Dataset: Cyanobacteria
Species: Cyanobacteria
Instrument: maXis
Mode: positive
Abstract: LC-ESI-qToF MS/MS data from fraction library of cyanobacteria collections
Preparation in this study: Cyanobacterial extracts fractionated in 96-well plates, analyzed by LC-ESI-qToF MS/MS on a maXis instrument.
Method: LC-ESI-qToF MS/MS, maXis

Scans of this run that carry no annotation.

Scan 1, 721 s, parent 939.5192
227.0581 (66), 539.4476 (100), 557.4623 (39), 558.4700 (59), 574.4747 (37), 601.4791 (60), 602.4763 (50), 617.5094 (35), 635.1766 (38), 665.5718 (46)

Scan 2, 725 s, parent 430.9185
90.9793 (7), 115.9942 (5), 158.9624 (21), 184.8887 (6), 226.9520 (100), 227.9527 (9), 228.9546 (10), 427.7406 (6), 429.3134 (13), 429.3617 (6)

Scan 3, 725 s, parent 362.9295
156.9864 (11), 158.9637 (54), 226.9512 (100), 229.0853 (9), 254.1812 (10), 298.0414 (9), 302.1580 (10), 343.0017 (9), 360.3140 (10), 361.3029 (10)

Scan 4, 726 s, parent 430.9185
159.0018 (17), 165.1270 (6), 227.0051 (100), 228.0074 (12), 295.0120 (8), 331.3249 (5), 363.0227 (11), 388.2804 (7), 428.3526 (6), 428.8471 (5)

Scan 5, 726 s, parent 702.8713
159.0011 (17), 227.0040 (74), 231.1222 (11), 363.0136 (18), 431.0148 (100), 432.0163 (9), 499.0234 (18), 699.1435 (9), 699.6506 (9), 700.1600 (10)

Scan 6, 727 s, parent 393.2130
158.9973 (37), 191.0262 (30), 227.0051 (100), 277.7885 (28), 309.9884 (28), 342.2760 (33), 352.9039 (30), 381.9136 (30), 390.3148 (28), 391.2888 (32)

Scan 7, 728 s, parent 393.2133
91.0184 (67), 112.1345 (47), 121.0424 (42), 159.0409 (100), 189.0978 (55), 189.1717 (44), 190.0846 (42), 227.0561 (82), 257.0818 (46), 349.3386 (44)

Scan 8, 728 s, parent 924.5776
431.1173 (20), 537.4805 (30), 583.5286 (39), 625.5565 (35), 643.5732 (100), 644.5830 (49), 645.5753 (48), 922.0027 (98), 922.4438 (36), 923.0084 (63)

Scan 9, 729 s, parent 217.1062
122.0892 (56), 134.1115 (49), 172.1312 (55), 186.1605 (62), 188.1866 (44), 215.1344 (100)

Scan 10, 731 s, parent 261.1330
188.9810 (3), 193.1100 (4), 219.0979 (4), 257.0574 (4), 259.0845 (5), 259.1100 (4), 259.1518 (4), 261.1311 (100)

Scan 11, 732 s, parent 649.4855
204.1134 (13), 226.9545 (8), 322.0021 (3), 381.1927 (4), 384.2628 (3), 468.3545 (18), 469.3618 (8), 618.8785 (4), 647.4281 (10), 649.4781 (100)

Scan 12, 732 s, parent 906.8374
158.9612 (14), 226.9510 (100), 362.9236 (18), 430.9096 (20), 498.8929 (13), 627.2526 (12), 634.8760 (28), 702.8514 (12), 838.8516 (13), 904.5575 (11)

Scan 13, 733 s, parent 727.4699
129.9862 (9), 227.9495 (9), 243.1499 (9), 657.3770 (11), 681.4523 (15), 685.4311 (100), 686.4381 (51), 725.4118 (9), 725.5108 (11), 727.4599 (58)

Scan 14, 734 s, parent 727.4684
226.9510 (20), 252.8690 (12), 469.9395 (10), 509.5580 (9), 566.8839 (13), 672.3499 (9), 685.4340 (100), 686.4348 (38), 704.4621 (14), 716.7120 (12)

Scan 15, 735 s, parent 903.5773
226.9515 (100), 362.9197 (16), 498.8998 (19), 563.2677 (20), 605.2353 (19), 623.2847 (24), 634.8784 (23), 702.8503 (18), 770.8527 (23), 901.5809 (17)

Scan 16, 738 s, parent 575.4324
136.1156 (8), 242.9425 (9), 319.1484 (8), 351.1700 (8), 463.2958 (11), 508.1445 (8), 531.5324 (12), 573.3939 (9), 573.4918 (9), 575.4299 (100)

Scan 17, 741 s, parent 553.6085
135.0056 (11), 182.1172 (11), 217.0977 (16), 226.9511 (13), 284.3029 (10), 508.5449 (100), 509.5506 (61), 550.6290 (25), 551.3611 (49), 551.6323 (20)

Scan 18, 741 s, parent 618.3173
315.0570 (100), 316.0549 (24), 317.0546 (28), 333.0660 (36), 521.2279 (52), 522.2237 (26), 523.2258 (25), 577.2903 (49), 578.2912 (19), 579.2871 (37)

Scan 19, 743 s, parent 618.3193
315.0558 (100), 317.0554 (58), 333.0682 (55), 521.2216 (43), 522.2253 (34), 523.2230 (34), 577.2877 (89), 578.2910 (51), 579.2831 (65), 580.2867 (33)

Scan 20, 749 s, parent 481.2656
115.8740 (10), 225.1308 (11), 226.9508 (15), 409.1320 (10), 439.1261 (10), 478.4424 (11), 478.4972 (10), 479.2692 (9), 479.5219 (9), 481.2611 (100)
